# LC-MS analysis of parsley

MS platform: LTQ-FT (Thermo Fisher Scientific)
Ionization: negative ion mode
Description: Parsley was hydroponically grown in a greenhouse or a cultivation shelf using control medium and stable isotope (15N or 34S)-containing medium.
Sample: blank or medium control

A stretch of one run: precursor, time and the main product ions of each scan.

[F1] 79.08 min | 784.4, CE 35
439.3 48
440.4 45
454.2 999
455.3 308
597.5 29
729.7 20
739.0 39
744.4 60
747.8 22
748.9 189
749.6 187
767.6 105
772.9 55
784.3 22

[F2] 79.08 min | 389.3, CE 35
143.2 44
157.1 47
185.2 68
205.2 61
233.3 149
289.3 139
303.4 60
329.3 75
343.3 126
353.2 67
355.5 47
371.4 999
372.5 175
373.5 146

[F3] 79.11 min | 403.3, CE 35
217.1 46
276.3 33
299.1 35
321.2 31
327.2 21
331.2 20
339.4 835
341.4 43
357.2 999
359.0 61
374.8 86
385.3 277
387.5 136
397.4 26

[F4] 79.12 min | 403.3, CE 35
315.6 13
341.2 191
343.5 19
345.1 14
358.0 15
359.2 999
361.2 18
387.4 128
388.8 18
389.5 16

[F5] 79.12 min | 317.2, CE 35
299.3 999
301.4 24

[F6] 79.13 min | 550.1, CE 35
201.8 126
219.9 679
434.0 35
454.3 999
456.3 53
495.4 40
504.0 60
505.2 54
506.1 68
512.1 26
514.3 364
526.9 22
532.2 75
533.1 91

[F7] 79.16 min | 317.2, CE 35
299.3 999
301.3 25

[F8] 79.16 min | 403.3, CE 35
211.0 27
275.3 21
303.2 26
339.4 999
342.5 19
349.0 31
357.1 900
382.6 19
385.2 460
386.1 28
387.2 137
395.5 24
396.4 50
397.1 80

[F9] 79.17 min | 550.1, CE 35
201.9 175
219.8 485
236.1 24
244.3 23
311.3 16
314.0 16
454.3 999
490.8 33
496.5 35
514.3 286
522.3 16
532.5 49
535.1 49
541.0 22

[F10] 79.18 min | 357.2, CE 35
185.0 25
201.2 28
215.0 56
229.3 38
243.2 50
257.2 47
271.2 44
285.3 45
297.3 35
299.3 44
313.3 56
323.3 215
339.3 999
341.3 84

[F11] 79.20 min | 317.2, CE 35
272.9 16
299.2 999
301.3 29

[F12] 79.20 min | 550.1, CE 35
167.0 25
201.7 197
219.9 799
220.7 16
400.3 32
412.2 17
454.2 999
462.4 62
478.4 21
487.6 63
503.5 27
512.2 27
514.3 463
532.3 24

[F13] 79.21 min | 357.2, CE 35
157.0 26
213.2 21
227.2 21
243.3 28
271.4 54
285.2 47
287.5 30
297.4 39
299.4 45
311.1 40
312.8 26
323.3 77
339.3 999
341.3 110

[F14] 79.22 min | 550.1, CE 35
203.8 242
219.8 93
222.0 781
313.3 62
412.0 51
454.2 76
455.3 75
456.4 999
507.3 96
514.3 120
516.1 260
533.8 123
534.5 267
537.2 87

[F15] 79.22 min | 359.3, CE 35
174.5 13
285.2 13
313.2 26
320.9 12
325.3 19
341.3 999
342.3 21
343.3 46

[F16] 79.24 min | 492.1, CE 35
200.9 11
326.3 11
407.2 10
445.5 124
446.4 68
453.6 42
454.3 333
455.3 386
456.3 999
473.3 42
474.3 40
476.2 10

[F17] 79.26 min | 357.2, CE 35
228.8 23
243.4 27
257.2 46
263.3 37
271.3 33
285.2 51
287.4 27
299.2 60
311.1 45
313.2 24
321.7 51
323.4 135
339.4 999
341.4 113

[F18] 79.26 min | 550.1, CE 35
203.9 162
220.1 84
221.8 561
454.2 156
455.2 85
456.3 999
486.5 61
491.4 93
506.2 79
507.2 98
514.2 215
516.2 262
534.0 108
537.3 62

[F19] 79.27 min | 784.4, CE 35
435.5 23
439.4 116
440.4 59
454.2 999
455.2 832
530.2 104
582.0 17
718.9 17
741.7 23
749.5 284
765.5 15
767.3 46
776.9 20
781.8 90

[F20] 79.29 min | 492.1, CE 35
445.5 72
446.5 29
454.2 499
455.3 285
456.3 999
473.1 19
474.2 23
475.3 31

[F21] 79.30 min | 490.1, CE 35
417.2 17
425.4 11
443.5 48
444.4 17
452.3 45
453.5 104
454.2 999
455.2 22
468.3 14
471.3 23
473.2 24

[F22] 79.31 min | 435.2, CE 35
205.3 102
253.2 105
267.2 91
315.1 108
327.3 164
359.1 140
362.9 156
373.6 156
384.1 105
389.2 999
391.0 253
407.1 118
417.4 762
426.3 135

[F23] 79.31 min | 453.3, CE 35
200.9 14
385.2 17
407.4 999
409.3 12
415.1 14
417.4 12
434.4 21
435.2 50

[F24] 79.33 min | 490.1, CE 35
200.9 10
324.2 10
399.3 16
422.0 11
443.2 19
444.4 19
445.6 23
446.8 12
452.2 28
453.1 16
454.3 999
455.2 12
468.5 11
472.3 19

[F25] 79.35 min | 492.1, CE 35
414.4 14
445.4 47
446.4 33
447.7 20
454.2 535
455.3 384
456.3 999
473.5 36
474.4 16
475.2 16

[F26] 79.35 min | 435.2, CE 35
295.2 168
353.1 183
354.0 104
364.2 96
366.9 153
371.7 207
389.1 444
391.6 221
397.3 94
399.3 210
407.2 147
413.2 92
417.1 999
426.3 110

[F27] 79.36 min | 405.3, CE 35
311.0 79
312.0 15
313.4 11
325.3 14
329.4 71
343.4 187
361.1 182
363.1 11
371.2 28
389.3 999

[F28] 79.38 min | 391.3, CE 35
299.7 18
313.5 19
322.8 15
323.5 14
327.3 179
328.7 19
333.0 22
337.4 86
345.2 999
346.1 24
355.3 27
372.8 54
373.5 189
374.5 54

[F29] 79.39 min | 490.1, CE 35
399.4 11
443.2 37
444.1 44
452.4 13
453.7 117
454.4 999
472.8 21

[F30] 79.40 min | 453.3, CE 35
200.9 39
407.3 999
435.1 75
439.5 12

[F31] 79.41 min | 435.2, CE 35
285.3 136
311.4 197
353.4 195
373.4 412
388.8 652
389.4 387
392.0 142
397.2 145
399.1 479
416.3 250
417.1 999
418.0 140
420.2 132
433.2 191

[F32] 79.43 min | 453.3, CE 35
200.9 13
407.4 999
411.1 10
435.0 70
436.2 13

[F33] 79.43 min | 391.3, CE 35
235.3 38
299.4 29
305.1 32
319.3 27
327.3 174
331.4 25
333.5 26
337.3 114
345.3 999
346.4 18
347.3 44
372.4 22
373.2 153
374.0 18

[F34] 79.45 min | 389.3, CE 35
157.0 26
191.1 26
219.2 28
233.1 66
301.3 20
303.3 90
321.2 18
343.1 137
345.2 28
353.3 30
370.7 99
371.4 999
372.4 110
373.4 146

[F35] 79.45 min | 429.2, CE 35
321.3 151
325.2 97
339.3 342
341.5 181
343.1 999
357.6 87
365.2 98
367.5 87
385.4 149
393.0 212
409.0 97
411.0 201
411.6 132
413.1 197

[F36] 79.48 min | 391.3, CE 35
215.3 17
251.1 19
315.4 16
327.4 241
333.2 26
334.8 36
337.2 48
345.2 999
347.2 30
349.1 14
353.1 21
355.0 19
371.3 48
373.1 237

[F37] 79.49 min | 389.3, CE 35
191.1 31
199.1 37
205.0 43
233.2 44
303.3 162
325.3 31
343.2 153
345.3 70
353.3 36
370.9 164
371.5 999
372.5 214
373.4 122
374.4 47

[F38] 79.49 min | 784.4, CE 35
369.1 33
439.5 64
440.3 41
454.2 999
455.2 410
684.0 28
739.2 85
747.6 55
749.4 127
762.7 22
767.1 34
775.0 63
776.9 23
784.8 35

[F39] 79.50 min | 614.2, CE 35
354.2 244
437.3 220
447.5 367
517.5 269
518.3 398
533.3 588
539.9 219
568.3 966
570.3 401
577.7 437
585.6 360
595.6 999
596.6 527
597.4 312

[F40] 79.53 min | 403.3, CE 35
241.1 80
263.2 21
289.4 19
295.0 23
339.2 999
357.2 831
359.2 40
360.7 33
364.3 38
385.2 450
386.8 74
387.5 125
396.2 23
399.4 69

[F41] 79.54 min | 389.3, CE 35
134.8 27
157.1 24
177.1 29
185.1 37
205.0 35
233.0 56
303.3 137
327.2 40
343.2 155
345.2 23
353.5 50
371.4 999
372.3 135
373.4 86

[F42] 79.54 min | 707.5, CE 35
277.3 838
279.4 999
447.7 193
454.4 130
527.3 63
556.4 78
643.0 129
645.5 102
660.8 155
663.7 77
671.7 309
683.7 185
688.9 425
689.6 195

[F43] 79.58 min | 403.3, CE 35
275.2 29
289.1 38
298.6 30
325.4 34
339.3 795
357.2 999
359.2 144
367.4 78
369.4 36
385.3 510
387.4 79
396.3 32
397.4 41
403.1 33

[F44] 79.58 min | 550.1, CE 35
201.9 108
219.9 614
280.0 49
371.6 46
454.2 999
462.1 48
481.8 41
503.5 35
512.1 29
513.7 166
514.4 239
531.8 73
532.7 115
535.1 48

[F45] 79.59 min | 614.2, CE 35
290.8 258
525.5 128
533.3 157
534.3 143
545.3 307
553.8 319
567.8 859
569.4 270
577.7 255
580.4 245
582.1 493
595.7 150
596.5 999
613.9 130

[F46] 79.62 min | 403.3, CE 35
209.2 33
213.4 40
261.3 34
281.1 40
323.2 43
339.2 739
357.2 999
359.0 55
367.0 54
368.2 56
369.4 88
385.2 361
387.5 231
397.1 44

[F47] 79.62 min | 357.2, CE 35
185.1 24
201.1 18
215.2 18
229.1 30
243.2 29
257.3 19
271.4 19
285.1 52
295.2 29
299.3 61
315.2 27
323.3 143
339.3 999
341.4 139

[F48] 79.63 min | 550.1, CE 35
201.9 329
219.9 789
325.4 30
352.2 39
454.3 999
495.4 50
505.2 93
512.1 49
514.1 383
531.1 70
532.3 77
533.4 29
547.1 24
549.8 24

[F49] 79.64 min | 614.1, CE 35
225.2 163
390.3 131
393.6 169
529.6 167
539.0 169
539.8 129
557.6 138
567.4 248
569.7 164
570.5 128
578.0 361
595.5 598
596.4 999
614.4 524

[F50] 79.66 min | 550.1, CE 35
201.9 249
219.9 725
294.2 32
454.3 999
477.3 43
478.1 35
504.1 53
505.6 31
511.9 42
514.2 383
532.3 81
533.2 76
535.2 35
550.0 40

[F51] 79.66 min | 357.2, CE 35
171.2 21
201.2 33
215.1 44
229.0 32
271.2 40
285.3 56
299.3 31
301.4 26
313.1 26
321.9 42
323.4 113
339.3 999
340.0 26
341.3 163

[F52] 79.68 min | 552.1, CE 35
203.8 174
205.2 82
220.0 66
221.8 718
456.3 999
478.3 75
505.4 107
507.1 120
514.4 245
516.3 719
524.8 90
534.1 139
534.8 71
548.1 80

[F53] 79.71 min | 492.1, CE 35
232.8 15
406.8 18
418.3 12
430.5 12
445.4 99
446.6 27
448.8 16
454.3 553
455.4 370
456.3 999
473.4 43
474.3 27

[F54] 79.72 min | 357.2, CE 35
201.2 16
215.2 36
229.2 29
243.2 22
271.3 44
285.1 35
297.2 28
299.5 22
311.0 19
313.2 42
315.4 26
323.4 77
339.3 999
341.4 127

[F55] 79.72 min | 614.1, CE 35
263.9 295
427.2 216
443.8 238
472.1 289
487.3 629
520.3 238
530.0 554
537.0 231
567.7 842
568.5 228
569.3 343
596.2 999
596.9 851
605.3 209

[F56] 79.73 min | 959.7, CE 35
411.0 58
422.4 121
659.5 249
675.4 213
759.7 54
834.5 325
875.0 207
882.4 102
897.7 506
912.4 78
933.9 114
940.9 999
941.7 148
944.5 66

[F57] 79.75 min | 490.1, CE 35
342.2 10
443.6 29
445.3 21
452.3 23
454.2 999
472.6 15
480.6 12

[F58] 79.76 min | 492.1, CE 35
407.2 11
417.8 13
445.3 48
446.2 40
448.1 18
454.2 356
455.3 283
456.3 999
473.6 29
475.1 27

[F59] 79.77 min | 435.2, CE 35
237.1 147
287.2 147
339.1 244
352.5 137
372.3 242
389.4 999
391.0 243
397.4 215
399.3 186
400.3 363
415.2 177
416.5 447
417.3 471
418.0 195

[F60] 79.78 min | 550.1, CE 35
202.0 61
203.8 171
219.9 58
221.9 624
454.4 101
455.7 223
456.3 999
473.5 83
504.3 48
506.1 195
507.6 96
514.3 106
516.3 187
536.3 78

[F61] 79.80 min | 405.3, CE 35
311.0 68
325.3 10
329.4 50
343.3 233
361.2 197
371.0 27
389.4 999

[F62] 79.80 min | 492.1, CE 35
325.9 17
445.4 70
446.4 48
454.3 570
455.2 312
456.2 999
463.9 13
473.7 30
474.7 29

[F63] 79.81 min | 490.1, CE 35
443.3 23
444.5 11
446.3 10
452.2 26
454.3 999
472.2 35
473.1 12
475.6 16

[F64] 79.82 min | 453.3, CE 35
200.9 33
407.3 999
415.2 14
435.2 64

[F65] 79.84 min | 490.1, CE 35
443.2 27
444.4 13
452.3 11
454.2 999
469.5 14
471.0 16
473.1 10

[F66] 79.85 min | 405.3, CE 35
293.0 12
311.0 40
329.3 52
343.4 203
361.2 146
389.4 999

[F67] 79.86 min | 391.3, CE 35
221.2 41
297.0 28
299.4 50
327.4 337
337.3 187
344.5 87
345.3 999
347.3 35
348.5 68
355.3 67
365.0 35
373.3 453
374.3 34
375.4 42

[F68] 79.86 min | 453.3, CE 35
200.9 24
363.1 13
391.5 15
407.4 999
409.3 11
435.1 73
436.1 14

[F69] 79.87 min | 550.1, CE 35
203.9 114
219.7 79
221.9 611
339.4 73
412.0 79
445.4 107
456.3 999
484.3 84
506.1 159
507.4 60
514.4 83
516.2 462
533.8 63
535.1 70

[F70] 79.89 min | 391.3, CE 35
157.2 26
299.4 27
303.4 22
305.1 23
309.5 36
327.3 148
337.2 44
341.6 22
345.3 999
347.1 60
363.3 22
371.3 39
373.3 205
374.4 68

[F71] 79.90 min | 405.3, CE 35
310.8 95
325.5 38
329.3 54
343.4 229
345.4 16
360.5 22
361.3 130
388.1 13
389.4 999
391.2 11

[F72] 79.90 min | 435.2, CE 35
335.3 206
338.2 270
350.9 287
360.9 460
363.7 214
370.7 215
371.4 286
389.1 601
389.9 201
391.4 227
399.4 999
406.2 243
417.2 799
419.9 411

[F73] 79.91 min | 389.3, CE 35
171.3 21
191.1 30
219.2 46
233.4 20
303.3 69
325.2 75
331.2 24
339.5 25
343.3 103
353.3 31
355.2 29
371.3 999
372.4 196
373.3 105

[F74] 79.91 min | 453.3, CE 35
200.9 12
407.3 999
409.2 20
435.1 78

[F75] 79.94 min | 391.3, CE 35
273.0 20
288.1 18
299.5 29
305.0 17
327.4 127
333.1 16
337.2 51
345.3 999
346.1 28
347.0 47
355.4 33
373.4 214
375.0 53
386.8 16

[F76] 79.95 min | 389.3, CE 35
171.1 29
205.2 46
219.2 83
231.2 34
281.2 39
303.2 52
325.4 55
343.2 108
345.4 41
353.3 104
371.3 999
372.5 174
373.4 130
389.1 31

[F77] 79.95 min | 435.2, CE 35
185.0 168
225.1 184
343.4 176
353.3 289
368.3 177
371.5 511
376.3 324
389.0 999
390.8 345
394.9 260
398.5 152
403.2 256
417.3 526
435.3 324

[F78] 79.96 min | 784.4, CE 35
439.3 29
453.3 50
454.2 999
455.3 696
685.3 10
717.0 43
740.0 17
748.6 146
749.5 316
750.3 18
767.0 18
768.0 26
768.6 12
777.0 12

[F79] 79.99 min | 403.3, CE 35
152.8 24
159.0 27
243.3 25
265.5 24
299.0 20
339.3 698
357.2 999
357.9 43
359.0 74
369.6 48
374.8 31
385.3 405
387.4 63
397.4 39

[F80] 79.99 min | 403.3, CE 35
301.1 14
341.3 183
359.2 999
360.1 15
387.3 242
389.4 30

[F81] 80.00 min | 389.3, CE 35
145.2 33
157.1 53
199.0 24
219.2 101
289.2 30
303.3 37
343.2 81
345.2 32
353.0 24
357.2 27
371.3 999
372.4 157
373.5 71
389.6 25

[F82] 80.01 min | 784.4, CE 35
439.8 111
452.2 85
454.3 999
455.2 615
711.0 53
713.4 39
727.1 71
732.6 46
749.1 186
749.9 81
762.1 44
767.3 194
777.6 37
784.8 92

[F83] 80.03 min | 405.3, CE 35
331.1 12
341.3 412
359.3 999
361.5 10
369.5 16
387.4 196
388.3 10
389.4 16

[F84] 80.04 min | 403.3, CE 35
267.1 25
287.3 20
295.0 26
299.5 35
322.3 39
339.3 999
357.2 924
375.1 43
385.1 278
386.0 35
387.5 87
394.6 28
395.3 36
397.4 37

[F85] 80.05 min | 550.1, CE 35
166.7 30
202.0 171
219.9 657
423.0 34
454.3 999
476.4 56
504.0 34
505.2 31
512.3 28
514.1 181
514.7 30
532.2 75
533.1 33
535.5 33

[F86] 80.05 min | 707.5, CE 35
277.2 520
279.4 999
447.5 242
570.1 164
573.5 158
611.4 112
623.1 145
638.7 116
640.0 190
653.9 147
661.0 125
663.1 353
689.0 154
689.7 280

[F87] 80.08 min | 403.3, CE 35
140.9 22
191.0 34
289.4 24
302.9 23
339.4 592
344.9 24
356.7 67
357.3 999
359.0 35
367.2 36
375.5 24
385.3 251
387.5 47
397.3 39

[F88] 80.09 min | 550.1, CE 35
164.8 35
166.7 79
202.0 154
219.9 770
333.1 67
408.1 43
454.3 999
504.0 114
505.0 41
506.3 78
514.3 416
531.4 89
532.6 160
541.3 112

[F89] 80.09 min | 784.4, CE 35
439.0 25
454.2 999
455.3 375
726.0 16
739.5 23
748.1 26
748.9 51
749.6 128
750.3 33
754.2 24
760.7 25
762.4 38
767.0 30
780.7 20

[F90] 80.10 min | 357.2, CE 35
201.2 24
215.1 21
229.3 66
255.1 43
257.1 55
271.2 49
285.3 60
297.4 23
299.3 33
313.4 47
315.5 36
323.4 133
339.3 999
341.2 187

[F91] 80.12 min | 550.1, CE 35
166.8 49
201.8 125
219.9 970
296.7 41
454.2 999
504.3 46
505.5 137
506.5 52
507.3 56
514.3 462
532.2 85
533.0 184
535.7 53
541.0 70
